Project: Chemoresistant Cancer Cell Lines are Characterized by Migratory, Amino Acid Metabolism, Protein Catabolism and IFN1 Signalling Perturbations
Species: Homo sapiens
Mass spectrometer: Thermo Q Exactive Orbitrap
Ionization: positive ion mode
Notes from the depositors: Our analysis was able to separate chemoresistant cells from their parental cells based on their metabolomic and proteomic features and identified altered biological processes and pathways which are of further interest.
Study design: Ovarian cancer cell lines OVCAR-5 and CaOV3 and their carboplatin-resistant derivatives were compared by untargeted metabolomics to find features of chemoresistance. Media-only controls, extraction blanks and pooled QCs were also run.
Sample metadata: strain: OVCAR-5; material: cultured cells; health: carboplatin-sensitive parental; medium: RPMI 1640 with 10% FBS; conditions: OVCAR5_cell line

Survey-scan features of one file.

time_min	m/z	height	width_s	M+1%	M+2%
7.38	370.753	1.1e6	26	-	-
7.38	172.116	7.1e5	21	-	-
7.38	146.964	7.1e5	10	-	-
7.38	212.116	5.6e5	7	-	-
7.40	145.002	2.1e6	5	-	-
7.40	140.082	9.0e5	8	-	-
7.40	419.773	8.8e5	46	-	-
7.40	147.000	8.6e5	9	-	-
7.40	242.792	6.8e5	45	-	-
7.40	418.776	5.5e5	15	-	-
7.41	356.280	7.9e5	32	-	-
7.43	146.992	1.8e6	37	-	-
7.43	272.233	8.0e5	32	-	-
7.43	131.962	7.3e5	16	-	-
7.43	332.122	6.1e5	9	-	-
7.44	146.990	1.8e6	29	-	-
7.44	145.030	1.2e6	48	-	-
7.44	146.961	1.1e6	15	-	-
7.44	224.059	7.9e5	35	-	-
7.47	154.050	5.9e5	6	-	-
7.47	248.975	5.7e5	7	-	-
7.49	146.971	1.2e6	15	-	-
7.49	250.051	1.1e6	40	-	-
7.49	242.881	9.8e5	13	-	-
7.49	153.860	8.7e5	91	-	-
7.51	145.005	1.6e6	10	-	-
7.51	330.124	1.3e6	60	-	-
7.51	147.003	8.7e5	20	-	-
7.51	217.033	7.2e5	67	-	-
7.51	279.159	7.2e5	27	-	-
7.51	233.876	6.5e5	5	-	-
7.51	289.097	5.7e5	17	-	-
7.52	144.963	2.3e6	9	-	-
7.52	146.996	1.2e6	34	-	-
7.52	254.069	7.4e5	10	-	-
7.52	682.520	7.2e5	6	-	-
7.52	128.953	6.9e5	23	-	-
7.52	175.119	6.2e5	16	-	-
7.52	241.999	5.6e5	5	-	-
7.54	242.113	1.0e6	31	-	-
7.54	90.091	6.7e5	40	-	-
7.55	146.027	2.6e6	18	-	-
7.55	208.064	1.9e6	44	-	-
7.55	257.150	1.6e6	25	-	-
7.55	158.081	1.2e6	57	-	-
7.55	193.095	5.5e5	15	-	-
7.58	209.165	5.5e5	23	-	-
7.60	121.040	6.4e5	14	-	-
7.61	349.265	1.0e6	28	-	-
7.63	139.050	1.5e6	20	-	-
7.63	145.007	1.1e6	12	-	-
7.63	235.080	7.4e5	50	-	-
7.63	227.187	7.4e5	9	-	-
7.64	274.055	1.3e6	14	-	-
7.66	144.960	2.2e6	11	-	-
7.66	273.030	2.0e6	14	-	-
7.66	146.968	1.4e6	53	-	-
7.66	452.893	1.0e6	14	-	-
7.66	146.958	9.1e5	13	-	-
7.66	124.076	6.9e5	18	-	-
7.66	351.751	6.2e5	10	-	-
7.67	361.962	2.2e6	13	-	-
7.67	331.989	1.0e6	14	-	-
7.67	275.028	9.4e5	14	-	-
7.67	100.112	6.1e5	48	-	-
7.69	134.060	3.5e6	13	-	-
7.69	189.124	6.5e5	44	-	-
7.70	363.960	1.7e6	15	-	-
7.70	144.934	1.4e6	42	-	-
7.70	347.141	1.2e6	7	-	-
7.70	170.105	9.5e5	9	-	-
7.70	203.103	7.0e5	15	-	-
7.70	235.953	6.1e5	13	-	-
7.70	256.300	6.0e5	32	-	-
7.70	220.107	5.7e5	8	-	-
7.72	283.104	3.0e6	14	-	-
7.72	219.080	8.9e5	22	-	-
7.73	144.973	2.7e6	30	-	-
7.73	196.078	1.5e6	14	-	-
7.75	286.103	1.3e6	8	-	-
7.75	146.996	7.3e5	5	-	-
7.75	171.078	7.2e5	17	-	-
7.75	249.185	6.4e5	35	-	-
7.76	215.035	1.5e6	76	-	-
7.76	151.097	6.8e5	11	-	-
7.76	305.086	6.0e5	14	-	-
7.79	617.405	2.2e6	20	-	-
7.82	146.964	8.4e5	10	-	-
7.84	154.061	1.0e6	26	-	-
7.84	423.183	7.2e5	26	-	-
7.85	276.728	1.9e6	5	-	-
7.85	85.028	5.8e5	19	-	-
7.87	482.214	1.6e6	17	-	-
7.87	102.055	1.4e6	13	-	-
7.87	166.980	5.5e5	20	-	-
7.88	718.574	6.0e5	12	-	-
7.91	144.963	3.1e6	5	-	-
7.91	146.963	1.2e6	33	-	-
7.91	244.263	1.1e6	54	-	-
7.91	146.996	1.0e6	4	-	-
7.91	119.090	7.2e5	23	-	-
7.91	146.933	6.5e5	71	-	-
7.94	374.236	1.1e6	58	-	-
7.94	332.122	6.3e5	8	-	-
7.96	222.123	1.3e6	21	-	-
7.96	212.116	6.4e5	8	-	-
7.96	589.646	5.6e5	7	-	-
7.96	215.094	5.6e5	48	-	-
7.98	199.144	6.9e5	29	-	-
7.99	144.960	2.1e6	6	-	-
8.01	144.967	2.3e6	15	-	-
8.01	490.876	7.2e5	35	-	-
8.02	145.001	3.4e6	7	-	-
8.02	146.990	2.2e6	16	-	-
8.02	312.130	2.1e6	15	-	-
8.02	147.000	1.5e6	9	-	-
8.04	151.062	1.2e6	16	-	-
8.04	774.632	6.8e5	7	-	-
8.05	254.102	1.9e6	15	-	-
8.05	399.945	9.2e5	20	-	-
8.05	472.377	9.1e5	69	-	-
8.05	371.932	8.0e5	15	-	-
8.05	419.058	7.7e5	27	-	-
8.08	449.849	7.2e5	16	-	-
8.10	358.918	1.2e6	15	-	-
8.10	401.943	1.1e6	11	-	-
8.10	351.250	9.5e5	45	-	-
8.10	194.048	7.9e5	37	-	-
8.10	328.908	7.5e5	20	-	-
8.10	488.877	6.9e5	11	-	-
8.10	175.119	6.1e5	15	-	-
8.11	453.188	1.5e6	39	-	-
8.11	279.159	8.6e5	29	-	-
8.11	330.906	8.1e5	15	-	-
8.11	410.138	8.0e5	17	-	-
8.11	286.017	7.9e5	10	-	-
8.11	264.144	6.2e5	21	-	-
8.11	239.127	5.8e5	5	-	-
8.13	144.961	1.1e6	5	-	-
8.13	356.279	9.4e5	36	-	-
8.13	209.165	6.7e5	18	-	-
8.13	505.713	6.2e5	8	-	-
8.14	360.916	7.9e5	29	-	-
8.17	413.289	1.1e6	21	-	-
8.17	156.077	9.0e5	35	-	-
8.17	151.862	8.8e5	92	-	-
8.17	447.852	8.7e5	5	-	-
8.17	142.086	7.1e5	91	-	-
8.17	468.198	6.8e5	18	-	-
8.17	232.118	6.3e5	9	-	-
8.17	249.185	6.1e5	8	-	-
8.17	333.811	5.9e5	11	-	-
8.19	349.265	8.0e5	9	-	-
8.20	144.963	2.2e6	14	-	-
8.22	144.934	1.3e6	6	-	-
8.22	212.116	7.2e5	12	-	-
8.22	324.092	6.1e5	22	-	-
8.22	145.868	6.1e5	8	-	-
8.23	146.993	1.9e6	156	-	-
8.23	203.103	1.2e6	16	-	-
8.23	90.055	7.4e5	32	-	-
8.23	178.086	7.0e5	15	-	-
8.23	335.106	6.6e5	18	-	-
8.23	701.492	6.0e5	8	-	-
8.25	328.139	5.5e5	6	-	-
8.26	160.097	7.7e5	55	-	-
8.28	204.087	6.6e5	7	-	-
8.28	272.233	5.4e5	16	-	-
8.29	467.197	2.0e6	19	-	-
8.31	147.003	1.2e6	10	-	-
8.31	154.050	1.2e6	7	-	-
8.31	244.878	9.7e5	41	-	-
8.31	184.061	6.8e5	15	-	-
8.31	198.078	6.6e5	15	-	-
8.31	349.264	5.8e5	4	-	-
8.31	256.300	5.7e5	8	-	-
8.32	178.053	2.2e6	54	-	-
8.32	123.955	7.8e5	26	-	-
8.32	242.112	6.2e5	13	-	-
8.34	212.074	8.4e5	10	-	-
8.35	146.996	9.1e5	27	-	-
8.37	144.959	1.2e6	11	-	-
8.37	147.027	7.8e5	95	-	-
8.37	237.108	7.0e5	9	-	-
8.37	213.031	6.4e5	10	-	-
8.37	303.968	5.6e5	10	-	-
8.37	151.097	5.5e5	8	-	-
8.38	144.973	2.8e6	40	-	-
8.38	440.149	2.0e6	22	-	-
8.38	305.124	1.3e6	26	-	-
8.38	222.087	8.1e5	13	-	-
8.40	144.939	9.9e5	31	-	-
8.40	116.071	7.5e5	48	-	-
8.41	197.129	2.0e6	15	-	-
8.41	181.069	1.7e6	12	-	-
8.41	278.986	1.3e6	13	-	-
8.41	258.074	1.0e6	40	-	-
8.41	193.045	8.0e5	15	-	-
8.41	178.034	6.6e5	12	-	-
8.43	146.968	1.5e6	47	-	-
